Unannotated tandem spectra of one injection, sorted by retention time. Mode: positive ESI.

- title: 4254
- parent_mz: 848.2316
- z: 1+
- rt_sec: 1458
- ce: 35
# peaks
347.138 = 1.00 | 816.160 = 0.46 | 754.401 = 0.40 | 683.077 = 0.35 | 348.333 = 0.33 | 479.385 = 0.22 |
639.889 = 0.22 | 830.326 = 0.22 | 402.738 = 0.21 | 793.228 = 0.21 | 707.495 = 0.18 | 731.232 = 0.18 |
339.306 = 0.18 | 444.053 = 0.17 | 701.026 = 0.17 | 773.945 = 0.17 | 405.231 = 0.16 | 554.340 = 0.15

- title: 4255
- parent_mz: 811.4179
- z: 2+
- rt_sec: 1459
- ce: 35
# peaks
736.266 = 1.00 | 736.879 = 0.89 | 680.453 = 0.75 | 679.743 = 0.65 | 666.104 = 0.45 | 1164.433 = 0.36 |
722.617 = 0.32 | 737.506 = 0.31 | 1165.404 = 0.26 | 1221.423 = 0.18 | 788.571 = 0.18 | 1065.360 = 0.16 |
1222.466 = 0.15 | 793.106 = 0.15 | 787.773 = 0.14 | 994.471 = 0.10 | 727.613 = 0.10 | 1066.429 = 0.09

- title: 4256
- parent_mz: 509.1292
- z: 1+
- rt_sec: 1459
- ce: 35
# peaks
333.075 = 1.00 | 347.066 = 0.19

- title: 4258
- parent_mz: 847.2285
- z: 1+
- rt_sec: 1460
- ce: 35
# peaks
347.161 = 1.00 | 339.115 = 0.14 | 332.068 = 0.12 | 772.584 = 0.06 | 509.111 = 0.05 | 491.280 = 0.03 |
702.138 = 0.03 | 831.217 = 0.03 | 800.367 = 0.03 | 389.220 = 0.03 | 829.285 = 0.03 | 715.766 = 0.02 |
685.219 = 0.02 | 317.109 = 0.02 | 826.064 = 0.02 | 683.893 = 0.02 | 713.908 = 0.02 | 732.119 = 0.02

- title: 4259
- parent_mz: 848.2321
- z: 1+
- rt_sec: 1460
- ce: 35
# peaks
347.149 = 1.00 | 348.155 = 0.50 | 773.644 = 0.43 | 717.384 = 0.30 | 331.950 = 0.25 | 340.163 = 0.22 |
518.150 = 0.21 | 830.151 = 0.21 | 540.048 = 0.21 | 623.529 = 0.20 | 490.953 = 0.20 | 679.890 = 0.20 |
695.319 = 0.18 | 665.450 = 0.14 | 633.540 = 0.14 | 829.047 = 0.14 | 576.348 = 0.13 | 671.321 = 0.13

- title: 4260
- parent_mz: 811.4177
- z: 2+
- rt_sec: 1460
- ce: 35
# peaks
736.583 = 1.00 | 680.052 = 0.72 | 666.142 = 0.23 | 722.620 = 0.19 | 788.086 = 0.17 | 1164.479 = 0.16 |
737.386 = 0.16 | 1165.492 = 0.14 | 680.994 = 0.12 | 1222.469 = 0.09 | 1065.321 = 0.09 | 1221.505 = 0.09 |
793.488 = 0.08 | 1066.382 = 0.07 | 723.564 = 0.07 | 727.684 = 0.06 | 1166.417 = 0.04 | 1223.537 = 0.04

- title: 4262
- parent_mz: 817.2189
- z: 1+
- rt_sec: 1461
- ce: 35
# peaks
347.091 = 1.00 | 743.289 = 0.83 | 686.840 = 0.72 | 784.522 = 0.31 | 799.157 = 0.31 | 476.095 = 0.25 |
631.782 = 0.25 | 785.402 = 0.24 | 640.949 = 0.23 | 729.487 = 0.23 | 391.298 = 0.23 | 627.422 = 0.21 |
509.432 = 0.21 | 510.248 = 0.19 | 668.233 = 0.19 | 309.219 = 0.18 | 763.514 = 0.18 | 652.334 = 0.16

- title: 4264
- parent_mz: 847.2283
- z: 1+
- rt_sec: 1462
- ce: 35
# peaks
347.139 = 1.00 | 339.049 = 0.25 | 332.107 = 0.14 | 389.180 = 0.12 | 772.593 = 0.07 | 701.800 = 0.05 |
823.802 = 0.05 | 715.887 = 0.04 | 317.139 = 0.04 | 509.224 = 0.04 | 321.291 = 0.03 | 828.615 = 0.03 |
728.006 = 0.03 | 829.337 = 0.03 | 517.948 = 0.02 | 680.697 = 0.02 | 537.569 = 0.02 | 812.278 = 0.02

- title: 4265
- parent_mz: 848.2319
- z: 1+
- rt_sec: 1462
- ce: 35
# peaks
347.191 = 1.00 | 809.868 = 0.90 | 348.100 = 0.60 | 747.076 = 0.59 | 822.271 = 0.41 | 810.904 = 0.30 |
338.986 = 0.27 | 773.481 = 0.25 | 829.248 = 0.24 | 323.317 = 0.21 | 302.231 = 0.20 | 492.115 = 0.19 |
830.121 = 0.15 | 823.783 = 0.12 | 755.064 = 0.11 | 605.522 = 0.09 | 510.185 = 0.09 | 518.461 = 0.09

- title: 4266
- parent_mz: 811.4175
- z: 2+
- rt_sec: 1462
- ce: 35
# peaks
736.965 = 1.00 | 736.240 = 0.72 | 680.330 = 0.52 | 679.728 = 0.49 | 666.487 = 0.30 | 1164.450 = 0.29 |
722.614 = 0.29 | 1165.456 = 0.22 | 788.036 = 0.21 | 665.716 = 0.18 | 680.966 = 0.17 | 793.493 = 0.16 |
1221.494 = 0.14 | 1222.499 = 0.14 | 1065.380 = 0.13 | 1066.421 = 0.09 | 727.621 = 0.08 | 994.416 = 0.08

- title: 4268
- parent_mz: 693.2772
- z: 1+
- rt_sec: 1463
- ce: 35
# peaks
675.099 = 1.00 | 657.237 = 0.41 | 643.238 = 0.31 | 661.133 = 0.18 | 625.214 = 0.10 | 287.127 = 0.06 |
361.149 = 0.04 | 599.220 = 0.02 | 642.603 = 0.02 | 617.278 = 0.02 | 335.075 = 0.02 | 315.216 = 0.02 |
536.206 = 0.02 | 675.860 = 0.01 | 615.276 = 0.01

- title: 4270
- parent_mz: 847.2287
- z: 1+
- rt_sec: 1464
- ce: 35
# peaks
347.219 = 1.00 | 339.104 = 0.26 | 332.007 = 0.25 | 811.548 = 0.16 | 803.831 = 0.15 | 772.299 = 0.09 |
684.221 = 0.07 | 760.545 = 0.07 | 685.106 = 0.06 | 535.359 = 0.06 | 491.363 = 0.05 | 702.529 = 0.04 |
802.519 = 0.04 | 829.008 = 0.04 | 828.056 = 0.04 | 773.095 = 0.04 | 308.312 = 0.03 | 818.185 = 0.03

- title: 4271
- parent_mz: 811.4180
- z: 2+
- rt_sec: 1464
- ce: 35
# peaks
736.957 = 1.00 | 680.090 = 0.96 | 736.259 = 0.56 | 666.513 = 0.30 | 1165.462 = 0.25 | 722.568 = 0.25 |
1164.448 = 0.23 | 788.114 = 0.22 | 681.002 = 0.21 | 665.756 = 0.14 | 1222.465 = 0.13 | 1221.409 = 0.12 |
793.105 = 0.12 | 1065.370 = 0.10 | 1066.508 = 0.10 | 723.319 = 0.10 | 727.648 = 0.08 | 1166.522 = 0.07

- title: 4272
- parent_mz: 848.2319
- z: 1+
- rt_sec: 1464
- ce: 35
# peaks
347.060 = 1.00 | 348.217 = 0.49 | 830.220 = 0.43 | 338.905 = 0.38 | 814.738 = 0.34 | 518.110 = 0.29 |
821.201 = 0.24 | 671.333 = 0.24 | 667.804 = 0.21 | 703.237 = 0.21 | 684.854 = 0.18 | 831.268 = 0.18 |
394.196 = 0.18 | 339.971 = 0.18 | 332.076 = 0.17 | 805.924 = 0.15 | 490.243 = 0.15 | 353.366 = 0.13

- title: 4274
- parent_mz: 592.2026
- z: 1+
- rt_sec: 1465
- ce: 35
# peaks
344.101 = 1.00 | 177.154 = 0.37 | 416.214 = 0.04 | 285.180 = 0.02 | 194.201 = 0.02 | 231.012 = 0.01

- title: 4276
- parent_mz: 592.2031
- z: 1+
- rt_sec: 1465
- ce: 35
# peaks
344.123 = 1.00 | 177.099 = 0.35 | 416.207 = 0.04 | 194.175 = 0.01 | 231.038 = 0.01 | 285.108 = 0.01

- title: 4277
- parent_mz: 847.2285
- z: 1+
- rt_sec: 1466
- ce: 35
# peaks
347.220 = 1.00 | 685.104 = 0.29 | 772.334 = 0.24 | 715.983 = 0.23 | 782.320 = 0.23 | 784.625 = 0.18 |
701.901 = 0.16 | 321.042 = 0.16 | 339.081 = 0.13 | 829.584 = 0.13 | 293.243 = 0.12 | 332.007 = 0.10 |
550.230 = 0.09 | 323.073 = 0.09 | 297.003 = 0.09 | 476.099 = 0.08 | 638.280 = 0.08 | 714.412 = 0.07

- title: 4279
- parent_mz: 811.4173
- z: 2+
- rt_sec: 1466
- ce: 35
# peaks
736.607 = 1.00 | 680.516 = 0.54 | 737.470 = 0.22 | 722.667 = 0.22 | 679.706 = 0.21 | 666.116 = 0.21 |
1165.448 = 0.17 | 788.472 = 0.15 | 1164.380 = 0.14 | 1222.502 = 0.12 | 793.423 = 0.09 | 1066.454 = 0.08 |
1221.409 = 0.07 | 787.821 = 0.07 | 1065.379 = 0.07 | 727.673 = 0.07 | 666.817 = 0.06 | 1166.493 = 0.06

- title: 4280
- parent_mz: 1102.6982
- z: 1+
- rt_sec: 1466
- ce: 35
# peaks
666.299 = 1.00 | 665.205 = 0.72 | 1084.629 = 0.36 | 648.403 = 0.35 | 1044.298 = 0.23 | 486.196 = 0.21 |
647.121 = 0.20 | 485.313 = 0.20 | 608.330 = 0.09 | 339.202 = 0.08 | 487.334 = 0.08 | 607.312 = 0.07 |
1083.697 = 0.07 | 893.314 = 0.06 | 892.274 = 0.06 | 971.486 = 0.06 | 514.212 = 0.05 | 989.510 = 0.05

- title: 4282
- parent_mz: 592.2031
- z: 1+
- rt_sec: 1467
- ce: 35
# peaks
344.133 = 1.00 | 177.150 = 0.32 | 416.192 = 0.03 | 285.172 = 0.02 | 194.112 = 0.01 | 424.945 = 0.01 |
261.102 = 0.01

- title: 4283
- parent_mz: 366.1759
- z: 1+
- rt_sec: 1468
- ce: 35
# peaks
312.967 = 1.00 | 295.108 = 0.78 | 330.986 = 0.52 | 269.098 = 0.39 | 209.167 = 0.18 | 249.027 = 0.14 |
231.084 = 0.14 | 330.300 = 0.11 | 126.991 = 0.07 | 248.189 = 0.06 | 227.037 = 0.05 | 191.152 = 0.04 |
266.122 = 0.03 | 105.074 = 0.03 | 151.129 = 0.03 | 245.152 = 0.02 | 348.914 = 0.01

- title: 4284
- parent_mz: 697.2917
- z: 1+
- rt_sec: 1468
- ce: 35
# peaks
599.564 = 1.00 | 581.490 = 0.14 | 421.009 = 0.14 | 528.667 = 0.12 | 655.948 = 0.09 | 629.200 = 0.08 |
544.013 = 0.07 | 679.403 = 0.07 | 334.838 = 0.07 | 536.551 = 0.07 | 534.257 = 0.07 | 598.333 = 0.06 |
369.381 = 0.06 | 667.011 = 0.06 | 555.883 = 0.05 | 341.150 = 0.05 | 431.284 = 0.05 | 619.009 = 0.05

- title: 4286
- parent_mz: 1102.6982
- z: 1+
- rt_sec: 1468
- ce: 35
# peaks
666.288 = 1.00 | 665.208 = 0.68 | 1084.528 = 0.43 | 648.256 = 0.28 | 486.186 = 0.20 | 1044.384 = 0.20 |
647.119 = 0.18 | 485.209 = 0.15 | 339.189 = 0.08 | 893.347 = 0.08 | 607.120 = 0.07 | 487.064 = 0.07 |
989.258 = 0.06 | 608.353 = 0.06 | 971.435 = 0.06 | 892.267 = 0.05 | 504.271 = 0.05 | 505.346 = 0.05

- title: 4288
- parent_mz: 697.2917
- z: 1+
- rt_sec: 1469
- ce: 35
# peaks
599.231 = 1.00 | 679.193 = 0.15 | 529.402 = 0.15 | 631.402 = 0.14 | 550.262 = 0.11 | 618.325 = 0.11 |
357.341 = 0.10 | 568.396 = 0.10 | 599.876 = 0.10 | 553.514 = 0.09 | 521.016 = 0.07 | 268.295 = 0.07 |
678.412 = 0.06 | 481.400 = 0.06 | 492.379 = 0.04 | 351.988 = 0.03

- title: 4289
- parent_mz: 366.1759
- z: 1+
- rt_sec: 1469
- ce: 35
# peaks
313.027 = 1.00 | 295.048 = 0.84 | 331.089 = 0.54 | 269.214 = 0.38 | 230.964 = 0.17 | 249.095 = 0.17 |
209.141 = 0.16 | 330.356 = 0.08 | 127.121 = 0.07 | 248.197 = 0.06 | 227.194 = 0.04 | 191.220 = 0.04 |
266.111 = 0.03 | 145.064 = 0.03 | 105.145 = 0.02 | 151.173 = 0.02 | 245.144 = 0.02 | 141.137 = 0.02

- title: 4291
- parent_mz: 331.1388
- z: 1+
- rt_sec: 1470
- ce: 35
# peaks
313.114 = 1.00 | 295.180 = 0.34 | 209.126 = 0.17 | 303.227 = 0.13 | 269.160 = 0.12 | 316.153 = 0.08 |
227.226 = 0.08 | 260.821 = 0.07 | 253.109 = 0.07 | 297.998 = 0.06 | 289.207 = 0.04 | 294.362 = 0.04 |
203.011 = 0.04 | 230.954 = 0.03 | 286.309 = 0.03 | 191.187 = 0.03 | 212.977 = 0.03 | 315.191 = 0.03

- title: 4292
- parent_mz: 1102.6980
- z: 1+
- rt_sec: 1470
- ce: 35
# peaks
666.275 = 1.00 | 665.219 = 0.76 | 648.274 = 0.37 | 1084.606 = 0.37 | 1044.495 = 0.26 | 647.239 = 0.24 |
486.289 = 0.22 | 485.247 = 0.18 | 892.360 = 0.16 | 339.245 = 0.13 | 893.295 = 0.13 | 608.152 = 0.12 |
505.237 = 0.11 | 1083.852 = 0.10 | 607.226 = 0.10 | 1043.731 = 0.10 | 504.119 = 0.09 | 971.402 = 0.07

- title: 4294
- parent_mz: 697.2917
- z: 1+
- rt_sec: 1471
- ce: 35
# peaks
599.362 = 1.00 | 679.235 = 0.64 | 598.378 = 0.51 | 550.206 = 0.43 | 445.062 = 0.35 | 661.368 = 0.29 |
620.376 = 0.24 | 567.550 = 0.24 | 368.289 = 0.17 | 367.123 = 0.16 | 490.355 = 0.15 | 595.762 = 0.15 |
665.266 = 0.14 | 660.202 = 0.09 | 644.359 = 0.09 | 274.182 = 0.08 | 492.115 = 0.08 | 591.308 = 0.08

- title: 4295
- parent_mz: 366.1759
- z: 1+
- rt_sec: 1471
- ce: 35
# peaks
313.085 = 1.00 | 295.082 = 0.73 | 331.089 = 0.57 | 269.111 = 0.34 | 249.020 = 0.17 | 230.975 = 0.15 |
209.189 = 0.15 | 330.392 = 0.08 | 248.180 = 0.08 | 127.164 = 0.06 | 266.152 = 0.05 | 227.105 = 0.05 |
105.079 = 0.04 | 191.006 = 0.03 | 151.131 = 0.02 | 163.138 = 0.01 | 145.017 = 0.01 | 230.279 = 0.01

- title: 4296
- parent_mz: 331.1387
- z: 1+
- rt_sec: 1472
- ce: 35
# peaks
313.113 = 1.00 | 295.060 = 0.44 | 316.045 = 0.31 | 261.123 = 0.24 | 269.220 = 0.21 | 317.136 = 0.20 |
209.248 = 0.15 | 127.057 = 0.07 | 245.205 = 0.06 | 288.133 = 0.06 | 168.902 = 0.05 | 303.127 = 0.05 |
253.027 = 0.05 | 285.193 = 0.04 | 227.258 = 0.04 | 254.941 = 0.04 | 151.149 = 0.04 | 249.114 = 0.04

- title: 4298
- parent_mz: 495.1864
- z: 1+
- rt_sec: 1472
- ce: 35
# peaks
395.108 = 1.00 | 333.157 = 0.61 | 477.142 = 0.27 | 147.131 = 0.16 | 231.048 = 0.07 | 389.246 = 0.05 |
458.505 = 0.04 | 326.904 = 0.03 | 376.804 = 0.03 | 402.208 = 0.03 | 451.125 = 0.02 | 358.903 = 0.02 |
212.846 = 0.02 | 165.024 = 0.02 | 243.933 = 0.02 | 461.961 = 0.02 | 390.973 = 0.02 | 371.097 = 0.01

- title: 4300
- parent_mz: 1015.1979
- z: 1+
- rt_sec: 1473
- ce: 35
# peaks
673.247 = 1.00 | 997.372 = 0.81 | 996.286 = 0.61 | 675.758 = 0.43 | 915.062 = 0.34 | 987.507 = 0.24

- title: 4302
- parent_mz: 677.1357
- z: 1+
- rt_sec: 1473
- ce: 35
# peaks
522.213 = 1.00 | 658.968 = 0.20 | 657.846 = 0.17 | 485.377 = 0.15 | 520.120 = 0.15 | 565.183 = 0.14 |
644.236 = 0.13 | 615.028 = 0.12 | 497.139 = 0.12 | 418.996 = 0.11 | 483.056 = 0.11 | 590.383 = 0.09 |
521.078 = 0.08 | 623.289 = 0.07 | 393.428 = 0.07 | 641.189 = 0.07 | 417.492 = 0.06 | 545.492 = 0.06

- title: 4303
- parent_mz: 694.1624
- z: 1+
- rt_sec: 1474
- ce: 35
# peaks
676.097 = 1.00 | 675.064 = 0.52 | 293.219 = 0.28 | 657.730 = 0.24 | 485.200 = 0.24 | 644.221 = 0.22 |
517.378 = 0.20 | 662.176 = 0.17 | 643.153 = 0.17 | 610.311 = 0.15 | 251.133 = 0.14 | 521.767 = 0.13 |
621.186 = 0.11 | 625.449 = 0.11 | 383.066 = 0.11 | 230.897 = 0.11 | 424.867 = 0.11 | 279.131 = 0.10

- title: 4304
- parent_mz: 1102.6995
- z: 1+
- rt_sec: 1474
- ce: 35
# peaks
666.258 = 1.00 | 665.261 = 0.91 | 648.267 = 0.37 | 1084.431 = 0.37 | 486.309 = 0.30 | 1044.201 = 0.29 |
485.329 = 0.22 | 647.241 = 0.15 | 607.259 = 0.13 | 971.501 = 0.11 | 892.314 = 0.10 | 339.086 = 0.08 |
608.350 = 0.08 | 504.330 = 0.07 | 989.385 = 0.06 | 893.199 = 0.06 | 391.215 = 0.05 | 834.312 = 0.05

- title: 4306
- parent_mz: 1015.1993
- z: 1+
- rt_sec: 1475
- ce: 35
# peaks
849.545 = 1.00 | 654.179 = 0.37 | 839.117 = 0.21 | 901.229 = 0.19 | 645.346 = 0.18 | 738.335 = 0.14

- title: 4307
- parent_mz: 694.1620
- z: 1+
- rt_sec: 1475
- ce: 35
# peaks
675.303 = 1.00 | 676.215 = 0.78 | 657.437 = 0.35 | 287.156 = 0.29 | 642.995 = 0.26 | 628.233 = 0.24 |
389.447 = 0.24 | 446.385 = 0.23 | 467.039 = 0.23 | 662.095 = 0.17 | 589.951 = 0.16 | 410.445 = 0.15 |
658.275 = 0.15 | 551.231 = 0.14 | 661.492 = 0.11 | 512.469 = 0.11 | 644.252 = 0.10 | 625.380 = 0.10

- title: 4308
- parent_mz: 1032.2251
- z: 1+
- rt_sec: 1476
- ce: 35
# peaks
909.500 = 1.00

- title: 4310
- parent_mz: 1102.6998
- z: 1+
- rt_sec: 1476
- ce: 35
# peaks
666.224 = 1.00 | 665.182 = 0.65 | 1084.422 = 0.42 | 1044.368 = 0.29 | 648.235 = 0.26 | 647.331 = 0.19 |
485.202 = 0.18 | 486.243 = 0.16 | 339.021 = 0.13 | 608.321 = 0.12 | 607.277 = 0.10 | 971.281 = 0.09 |
892.436 = 0.08 | 487.216 = 0.08 | 893.349 = 0.06 | 835.315 = 0.06 | 989.239 = 0.06 | 874.500 = 0.05

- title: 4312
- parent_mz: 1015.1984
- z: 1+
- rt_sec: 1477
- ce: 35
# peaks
526.042 = 1.00 | 714.852 = 0.43 | 852.546 = 0.26

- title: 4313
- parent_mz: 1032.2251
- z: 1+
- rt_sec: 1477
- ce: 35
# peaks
832.553 = 1.00 | 881.394 = 0.97 | 841.634 = 0.71 | 933.046 = 0.40

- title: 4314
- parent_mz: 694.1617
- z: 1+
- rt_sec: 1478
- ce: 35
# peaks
675.307 = 1.00 | 658.243 = 0.53 | 661.054 = 0.47 | 676.266 = 0.43 | 644.280 = 0.38 | 293.159 = 0.37 |
321.013 = 0.30 | 643.557 = 0.28 | 311.267 = 0.28 | 404.859 = 0.27 | 609.325 = 0.27 | 466.839 = 0.22 |
427.263 = 0.18 | 642.677 = 0.17 | 550.497 = 0.16 | 335.021 = 0.14 | 647.092 = 0.13 | 517.513 = 0.10

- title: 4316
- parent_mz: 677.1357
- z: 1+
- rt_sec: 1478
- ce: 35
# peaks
645.049 = 1.00 | 659.018 = 0.80 | 297.211 = 0.76 | 626.109 = 0.67 | 522.187 = 0.60 | 599.131 = 0.50 |
289.348 = 0.46 | 530.249 = 0.41 | 337.194 = 0.37 | 437.518 = 0.31 | 388.788 = 0.30 | 454.264 = 0.28 |
358.121 = 0.28 | 428.139 = 0.27 | 657.904 = 0.27 | 537.305 = 0.25 | 520.212 = 0.24 | 492.270 = 0.21

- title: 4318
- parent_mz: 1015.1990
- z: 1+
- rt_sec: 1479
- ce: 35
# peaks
884.948 = 1.00 | 624.164 = 0.90 | 639.857 = 0.87 | 573.236 = 0.63 | 983.415 = 0.57 | 883.248 = 0.49 |
835.125 = 0.40

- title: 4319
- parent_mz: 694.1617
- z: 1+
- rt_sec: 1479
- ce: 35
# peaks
675.074 = 1.00 | 661.978 = 0.84 | 676.206 = 0.58 | 293.035 = 0.55 | 643.170 = 0.55 | 598.594 = 0.47 |
660.746 = 0.43 | 657.347 = 0.40 | 644.096 = 0.36 | 198.039 = 0.34 | 550.275 = 0.33 | 631.223 = 0.33 |
658.167 = 0.26 | 634.043 = 0.24 | 427.403 = 0.24 | 504.404 = 0.23 | 343.375 = 0.23 | 362.321 = 0.22

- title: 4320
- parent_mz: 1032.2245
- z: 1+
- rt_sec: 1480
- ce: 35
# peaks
762.809 = 1.00 | 995.358 = 0.67 | 855.950 = 0.53 | 707.988 = 0.35

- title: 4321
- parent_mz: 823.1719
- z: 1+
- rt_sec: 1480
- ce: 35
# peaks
630.846 = 1.00 | 439.131 = 0.90 | 293.317 = 0.75 | 744.758 = 0.50 | 762.647 = 0.45 | 466.812 = 0.45 |
570.873 = 0.41 | 456.718 = 0.32 | 510.990 = 0.30 | 612.872 = 0.24 | 804.063 = 0.20 | 560.915 = 0.20 |
660.233 = 0.19 | 675.090 = 0.18 | 251.116 = 0.18 | 457.378 = 0.17 | 536.975 = 0.14 | 699.130 = 0.14

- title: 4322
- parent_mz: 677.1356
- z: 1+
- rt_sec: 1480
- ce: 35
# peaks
626.527 = 1.00 | 645.656 = 0.97 | 659.078 = 0.74 | 501.414 = 0.69 | 648.223 = 0.58 | 644.341 = 0.51 |
645.051 = 0.38 | 331.387 = 0.34 | 440.748 = 0.32 | 520.365 = 0.31 | 511.490 = 0.26 | 410.450 = 0.25 |
213.230 = 0.23 | 513.699 = 0.21 | 633.246 = 0.16 | 658.468 = 0.16 | 485.213 = 0.16 | 428.297 = 0.16

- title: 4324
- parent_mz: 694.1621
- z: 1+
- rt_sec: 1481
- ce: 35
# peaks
675.276 = 1.00 | 676.259 = 0.78 | 657.185 = 0.63 | 662.469 = 0.46 | 446.290 = 0.38 | 519.145 = 0.36 |
661.145 = 0.28 | 402.959 = 0.28 | 466.378 = 0.27 | 550.470 = 0.27 | 428.291 = 0.25 | 644.240 = 0.24 |
658.355 = 0.19 | 236.987 = 0.19 | 445.484 = 0.18 | 431.329 = 0.18 | 540.255 = 0.16 | 484.974 = 0.14

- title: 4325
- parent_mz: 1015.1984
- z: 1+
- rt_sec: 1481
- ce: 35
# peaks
982.604 = 1.00 | 755.203 = 0.85 | 971.161 = 0.66 | 806.890 = 0.57 | 724.749 = 0.52 | 838.481 = 0.47 |
947.253 = 0.30 | 913.833 = 0.25

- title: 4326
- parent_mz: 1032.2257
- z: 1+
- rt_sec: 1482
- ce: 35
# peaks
475.001 = 1.00 | 575.196 = 0.68

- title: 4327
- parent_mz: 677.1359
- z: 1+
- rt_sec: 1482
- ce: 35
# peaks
522.082 = 1.00 | 365.120 = 0.65 | 659.476 = 0.56 | 660.776 = 0.43 | 645.158 = 0.41 | 485.196 = 0.37 |
494.395 = 0.35 | 496.418 = 0.35 | 318.359 = 0.30 | 607.515 = 0.29 | 334.117 = 0.25 | 658.593 = 0.22 |
287.107 = 0.20 | 552.114 = 0.20 | 548.440 = 0.17 | 613.520 = 0.14 | 640.093 = 0.14

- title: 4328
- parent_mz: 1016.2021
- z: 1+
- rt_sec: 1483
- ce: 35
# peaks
942.520 = 1.00 | 689.336 = 0.90 | 685.645 = 0.62 | 298.185 = 0.52 | 784.214 = 0.42

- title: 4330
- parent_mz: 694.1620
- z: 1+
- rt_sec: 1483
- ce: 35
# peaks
675.109 = 1.00 | 661.253 = 0.64 | 535.741 = 0.26 | 306.743 = 0.21 | 643.516 = 0.20 | 446.449 = 0.19 |
336.939 = 0.19 | 573.520 = 0.18 | 528.972 = 0.18 | 675.825 = 0.18 | 506.423 = 0.18 | 667.503 = 0.17 |
528.337 = 0.16 | 321.273 = 0.16 | 464.172 = 0.16 | 597.453 = 0.15 | 410.438 = 0.15 | 633.086 = 0.15

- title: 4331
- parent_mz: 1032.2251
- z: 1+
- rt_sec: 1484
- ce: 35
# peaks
999.808 = 1.00 | 787.183 = 0.48 | 771.422 = 0.36

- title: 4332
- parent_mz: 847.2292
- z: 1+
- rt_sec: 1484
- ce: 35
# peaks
347.179 = 1.00 | 339.087 = 0.14 | 389.058 = 0.13 | 332.196 = 0.11 | 491.125 = 0.08 | 509.102 = 0.05 |
321.142 = 0.04 | 828.719 = 0.03 | 667.097 = 0.02 | 772.456 = 0.02 | 346.056 = 0.02 | 684.861 = 0.02 |
371.235 = 0.01 | 810.738 = 0.01 | 261.072 = 0.01 | 316.998 = 0.01

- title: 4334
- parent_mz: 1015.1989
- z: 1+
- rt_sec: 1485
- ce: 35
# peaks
746.334 = 1.00 | 960.586 = 0.86 | 741.364 = 0.58 | 523.083 = 0.54 | 691.680 = 0.45 | 882.290 = 0.44

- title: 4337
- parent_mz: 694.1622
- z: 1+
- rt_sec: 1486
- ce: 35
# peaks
676.224 = 1.00 | 661.792 = 0.65 | 675.022 = 0.60 | 644.252 = 0.44 | 536.083 = 0.22 | 320.986 = 0.19 |
630.495 = 0.19 | 657.928 = 0.17 | 643.551 = 0.17 | 529.575 = 0.17 | 662.641 = 0.16 | 317.196 = 0.15 |
427.421 = 0.14 | 508.333 = 0.14 | 374.036 = 0.13 | 259.105 = 0.12 | 607.126 = 0.12 | 306.241 = 0.12

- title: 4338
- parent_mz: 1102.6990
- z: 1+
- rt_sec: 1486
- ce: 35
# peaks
666.328 = 1.00 | 665.206 = 0.75 | 1084.460 = 0.43 | 1044.267 = 0.30 | 648.319 = 0.25 | 647.217 = 0.22 |
486.210 = 0.21 | 485.239 = 0.17 | 608.297 = 0.13 | 892.396 = 0.11 | 339.208 = 0.10 | 607.153 = 0.09 |
487.245 = 0.07 | 1043.447 = 0.06 | 971.422 = 0.06 | 893.484 = 0.05 | 504.200 = 0.05 | 989.004 = 0.04

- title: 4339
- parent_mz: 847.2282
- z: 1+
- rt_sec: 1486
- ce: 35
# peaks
347.090 = 1.00 | 332.196 = 0.18 | 389.157 = 0.12 | 491.187 = 0.12 | 339.118 = 0.11 | 509.109 = 0.05 |
773.303 = 0.04 | 828.332 = 0.04 | 321.172 = 0.03 | 772.613 = 0.03 | 667.023 = 0.03 | 317.198 = 0.03 |
693.784 = 0.03 | 745.672 = 0.03 | 829.105 = 0.03 | 811.183 = 0.03 | 777.047 = 0.02 | 715.691 = 0.02

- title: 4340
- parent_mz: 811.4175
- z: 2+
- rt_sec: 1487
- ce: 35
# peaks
736.593 = 1.00 | 680.406 = 0.53 | 679.766 = 0.36 | 666.147 = 0.26 | 1164.435 = 0.22 | 722.626 = 0.21 |
737.453 = 0.17 | 1165.525 = 0.15 | 788.085 = 0.14 | 1222.503 = 0.10 | 1221.491 = 0.09 | 793.142 = 0.08 |
1065.426 = 0.08 | 1066.425 = 0.08 | 728.014 = 0.08 | 723.402 = 0.06 | 994.493 = 0.06 | 794.011 = 0.04

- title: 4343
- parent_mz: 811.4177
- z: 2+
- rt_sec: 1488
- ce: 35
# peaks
736.567 = 1.00 | 680.025 = 0.67 | 722.622 = 0.20 | 737.421 = 0.19 | 680.923 = 0.16 | 1165.505 = 0.16 |
1164.437 = 0.15 | 788.186 = 0.15 | 666.645 = 0.14 | 665.833 = 0.11 | 793.607 = 0.11 | 1222.456 = 0.10 |
1221.467 = 0.10 | 1065.400 = 0.08 | 727.621 = 0.07 | 1066.433 = 0.06 | 723.494 = 0.06 | 994.479 = 0.05

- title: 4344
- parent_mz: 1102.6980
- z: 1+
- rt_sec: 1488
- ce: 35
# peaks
666.326 = 1.00 | 665.262 = 0.92 | 1084.391 = 0.59 | 648.182 = 0.35 | 1044.352 = 0.32 | 647.271 = 0.30 |
486.429 = 0.22 | 485.468 = 0.22 | 607.178 = 0.13 | 608.256 = 0.13 | 339.150 = 0.11 | 1043.378 = 0.10 |
746.229 = 0.07 | 971.281 = 0.07 | 487.198 = 0.06 | 892.262 = 0.06 | 893.402 = 0.06 | 514.174 = 0.05

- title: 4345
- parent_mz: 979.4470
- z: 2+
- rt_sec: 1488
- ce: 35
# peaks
931.956 = 1.00 | 960.976 = 0.88 | 555.498 = 0.54 | 833.536 = 0.46 | 743.481 = 0.41 | 829.152 = 0.24 |
741.258 = 0.23 | 709.364 = 0.19 | 656.506 = 0.16 | 654.224 = 0.12 | 641.056 = 0.11 | 715.157 = 0.11 |
950.607 = 0.11 | 1501.645 = 0.10 | 632.124 = 0.09 | 691.341 = 0.08 | 947.381 = 0.08 | 935.111 = 0.05

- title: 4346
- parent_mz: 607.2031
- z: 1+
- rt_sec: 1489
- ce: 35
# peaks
395.202 = 1.00 | 363.135 = 0.09 | 396.270 = 0.05 | 575.018 = 0.03 | 591.316 = 0.02

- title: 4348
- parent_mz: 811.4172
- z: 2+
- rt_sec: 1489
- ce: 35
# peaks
680.001 = 1.00 | 736.982 = 0.93 | 736.228 = 0.66 | 1164.456 = 0.30 | 788.101 = 0.22 | 1165.386 = 0.21 |
666.481 = 0.19 | 680.901 = 0.17 | 1221.476 = 0.17 | 723.025 = 0.17 | 722.287 = 0.16 | 665.773 = 0.14 |
1222.511 = 0.14 | 1065.419 = 0.12 | 793.056 = 0.08 | 727.651 = 0.08 | 1066.481 = 0.08 | 1166.415 = 0.07

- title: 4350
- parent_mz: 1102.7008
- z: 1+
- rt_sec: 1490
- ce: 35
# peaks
666.256 = 1.00 | 665.167 = 0.86 | 1084.564 = 0.42 | 648.323 = 0.28 | 1044.468 = 0.27 | 486.295 = 0.20 |
647.218 = 0.20 | 892.287 = 0.14 | 485.279 = 0.14 | 608.337 = 0.13 | 607.212 = 0.13 | 339.130 = 0.08 |
893.216 = 0.07 | 1083.557 = 0.07 | 487.204 = 0.06 | 505.366 = 0.06 | 971.543 = 0.05 | 504.131 = 0.05

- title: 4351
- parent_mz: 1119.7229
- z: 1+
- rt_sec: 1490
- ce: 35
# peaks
684.230 = 1.00 | 871.077 = 0.84 | 956.873 = 0.83 | 895.294 = 0.80 | 579.314 = 0.47 | 677.465 = 0.41

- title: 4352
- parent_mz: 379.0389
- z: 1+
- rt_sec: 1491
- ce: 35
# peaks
309.975 = 1.00 | 310.968 = 0.54

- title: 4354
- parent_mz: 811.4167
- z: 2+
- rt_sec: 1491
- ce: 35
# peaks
736.559 = 1.00 | 680.001 = 0.67 | 1164.429 = 0.18 | 737.434 = 0.16 | 666.516 = 0.15 | 788.056 = 0.14 |
1165.471 = 0.14 | 665.734 = 0.12 | 722.970 = 0.11 | 680.957 = 0.11 | 722.287 = 0.10 | 1065.409 = 0.10 |
1221.525 = 0.09 | 1222.488 = 0.07 | 793.460 = 0.06 | 1066.440 = 0.06 | 1166.579 = 0.05 | 994.304 = 0.05

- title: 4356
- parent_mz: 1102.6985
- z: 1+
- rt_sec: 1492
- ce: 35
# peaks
666.328 = 1.00 | 665.263 = 0.96 | 1084.622 = 0.38 | 648.269 = 0.33 | 647.257 = 0.30 | 485.235 = 0.24 |
486.303 = 0.22 | 1044.478 = 0.19 | 607.289 = 0.17 | 608.290 = 0.13 | 892.528 = 0.12 | 487.268 = 0.10 |
339.186 = 0.09 | 1083.744 = 0.08 | 971.378 = 0.08 | 1073.806 = 0.07 | 391.277 = 0.07 | 1043.783 = 0.07

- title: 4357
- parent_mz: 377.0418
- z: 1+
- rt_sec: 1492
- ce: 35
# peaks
309.004 = 1.00 | 307.984 = 0.56

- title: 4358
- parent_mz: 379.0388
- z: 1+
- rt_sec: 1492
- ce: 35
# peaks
309.972 = 1.00 | 310.959 = 0.76

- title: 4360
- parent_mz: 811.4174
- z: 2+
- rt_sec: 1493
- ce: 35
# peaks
736.579 = 1.00 | 680.076 = 0.61 | 1164.451 = 0.18 | 788.016 = 0.16 | 737.437 = 0.16 | 666.493 = 0.12 |
1165.465 = 0.12 | 665.806 = 0.11 | 1221.570 = 0.11 | 723.031 = 0.10 | 1065.430 = 0.09 | 1222.532 = 0.09 |
722.345 = 0.08 | 681.031 = 0.08 | 793.177 = 0.06 | 727.597 = 0.06 | 1066.405 = 0.05 | 1166.495 = 0.05

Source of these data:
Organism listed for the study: Spinacia oleracea
Instrument: LTQ-FT (Thermo Fisher Scientific)
Sample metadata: cultivar: Nihon; tissue: leaf; organism: Spinacia oleracea; treatment: UV cut film
